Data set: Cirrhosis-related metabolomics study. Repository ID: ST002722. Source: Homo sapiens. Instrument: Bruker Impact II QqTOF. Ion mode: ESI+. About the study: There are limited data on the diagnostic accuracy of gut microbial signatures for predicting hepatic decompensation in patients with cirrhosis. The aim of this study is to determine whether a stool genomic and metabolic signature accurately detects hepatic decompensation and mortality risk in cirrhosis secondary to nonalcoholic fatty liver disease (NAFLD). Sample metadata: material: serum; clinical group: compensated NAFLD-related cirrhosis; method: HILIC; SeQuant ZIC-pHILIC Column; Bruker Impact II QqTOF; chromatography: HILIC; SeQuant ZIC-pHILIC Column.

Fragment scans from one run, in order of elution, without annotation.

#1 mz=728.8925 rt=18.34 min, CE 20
strong (>30%): 300.9453 464.9527 562.9268
medium (5-30%): 136.9405 316.9175

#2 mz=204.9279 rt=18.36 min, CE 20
strong (>30%): 104.9930 120.9664

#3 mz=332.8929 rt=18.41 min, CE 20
strong (>30%): 136.9411

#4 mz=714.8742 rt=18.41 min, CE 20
strong (>30%): 300.9456

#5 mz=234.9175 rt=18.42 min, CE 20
strong (>30%): 136.9404
medium (5-30%): 138.9396

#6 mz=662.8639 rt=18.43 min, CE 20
strong (>30%): 218.9432 300.9472 316.9183

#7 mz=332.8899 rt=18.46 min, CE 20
strong (>30%): 136.9412

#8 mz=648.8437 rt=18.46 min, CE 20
strong (>30%): 300.9453

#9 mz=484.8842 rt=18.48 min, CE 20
strong (>30%): 136.9410 138.9374 218.9423

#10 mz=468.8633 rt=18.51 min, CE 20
strong (>30%): 122.9253 136.9409 138.9377
medium (5-30%): 218.9428

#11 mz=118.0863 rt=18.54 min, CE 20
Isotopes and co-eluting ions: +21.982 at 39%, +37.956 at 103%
strong (>30%): 118.0877

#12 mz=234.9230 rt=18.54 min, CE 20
strong (>30%): 136.9401

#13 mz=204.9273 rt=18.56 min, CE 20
strong (>30%): 120.9667 122.9251

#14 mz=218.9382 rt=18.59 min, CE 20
strong (>30%): 136.9408
medium (5-30%): 98.9753 138.9384

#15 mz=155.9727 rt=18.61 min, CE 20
strong (>30%): 98.9763

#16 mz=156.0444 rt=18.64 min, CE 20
strong (>30%): 98.9748

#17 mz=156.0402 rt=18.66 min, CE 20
strong (>30%): 98.9754

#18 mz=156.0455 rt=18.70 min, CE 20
strong (>30%): 98.9751

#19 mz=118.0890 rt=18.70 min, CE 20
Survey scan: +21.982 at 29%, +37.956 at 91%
strong (>30%): 118.0868

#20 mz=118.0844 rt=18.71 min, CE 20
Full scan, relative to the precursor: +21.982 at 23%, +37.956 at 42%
strong (>30%): 118.0867

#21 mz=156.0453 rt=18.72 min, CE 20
strong (>30%): 98.9749

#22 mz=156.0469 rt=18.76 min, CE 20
strong (>30%): 98.9747

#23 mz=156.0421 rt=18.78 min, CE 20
strong (>30%): 98.9754

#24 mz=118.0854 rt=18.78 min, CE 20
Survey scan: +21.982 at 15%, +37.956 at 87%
strong (>30%): 118.0867

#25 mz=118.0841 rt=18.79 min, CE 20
strong (>30%): 118.0866

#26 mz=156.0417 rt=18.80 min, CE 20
strong (>30%): 98.9749

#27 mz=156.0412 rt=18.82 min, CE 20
strong (>30%): 98.9745

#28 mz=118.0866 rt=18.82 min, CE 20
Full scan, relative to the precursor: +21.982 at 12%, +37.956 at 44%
strong (>30%): 118.0868

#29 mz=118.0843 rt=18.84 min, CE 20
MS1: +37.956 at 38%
strong (>30%): 118.0860

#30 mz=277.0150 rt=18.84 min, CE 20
strong (>30%): 98.9747
medium (5-30%): 116.9873

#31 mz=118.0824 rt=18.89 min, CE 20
strong (>30%): 118.0871

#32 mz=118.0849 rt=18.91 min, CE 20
strong (>30%): 118.0865

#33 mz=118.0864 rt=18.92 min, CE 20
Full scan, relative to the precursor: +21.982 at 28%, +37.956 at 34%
strong (>30%): 118.0866

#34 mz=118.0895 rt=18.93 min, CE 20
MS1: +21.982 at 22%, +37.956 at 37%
strong (>30%): 118.0862

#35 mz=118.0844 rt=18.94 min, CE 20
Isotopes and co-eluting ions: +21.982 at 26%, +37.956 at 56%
strong (>30%): 118.0864

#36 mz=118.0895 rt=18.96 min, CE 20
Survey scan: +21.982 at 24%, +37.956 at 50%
strong (>30%): 118.0865

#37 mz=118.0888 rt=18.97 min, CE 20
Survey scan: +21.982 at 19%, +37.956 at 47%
strong (>30%): 118.0874

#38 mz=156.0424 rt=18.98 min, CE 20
strong (>30%): 98.9755

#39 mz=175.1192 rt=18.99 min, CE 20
strong (>30%): 118.0878

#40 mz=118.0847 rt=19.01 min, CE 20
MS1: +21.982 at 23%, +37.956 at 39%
strong (>30%): 118.0873

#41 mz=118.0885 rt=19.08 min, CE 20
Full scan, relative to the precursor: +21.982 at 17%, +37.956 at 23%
strong (>30%): 118.0870

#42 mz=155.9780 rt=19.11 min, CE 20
strong (>30%): 98.9750

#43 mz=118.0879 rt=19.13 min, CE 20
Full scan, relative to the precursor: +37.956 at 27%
strong (>30%): 118.0864

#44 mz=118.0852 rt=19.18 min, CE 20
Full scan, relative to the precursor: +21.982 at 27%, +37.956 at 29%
strong (>30%): 118.0861

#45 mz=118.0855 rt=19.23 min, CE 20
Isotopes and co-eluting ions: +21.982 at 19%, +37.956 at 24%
strong (>30%): 118.0871

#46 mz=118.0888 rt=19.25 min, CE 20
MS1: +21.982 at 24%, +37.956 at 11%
strong (>30%): 118.0861

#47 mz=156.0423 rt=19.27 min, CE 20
strong (>30%): 98.9761

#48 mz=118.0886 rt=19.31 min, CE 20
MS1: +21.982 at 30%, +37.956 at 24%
strong (>30%): 118.0868

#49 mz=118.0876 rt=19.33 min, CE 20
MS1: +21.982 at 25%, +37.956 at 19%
strong (>30%): 118.0871

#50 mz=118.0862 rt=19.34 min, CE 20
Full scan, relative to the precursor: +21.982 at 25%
strong (>30%): 118.0866

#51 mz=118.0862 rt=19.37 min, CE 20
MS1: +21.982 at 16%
strong (>30%): 118.0863
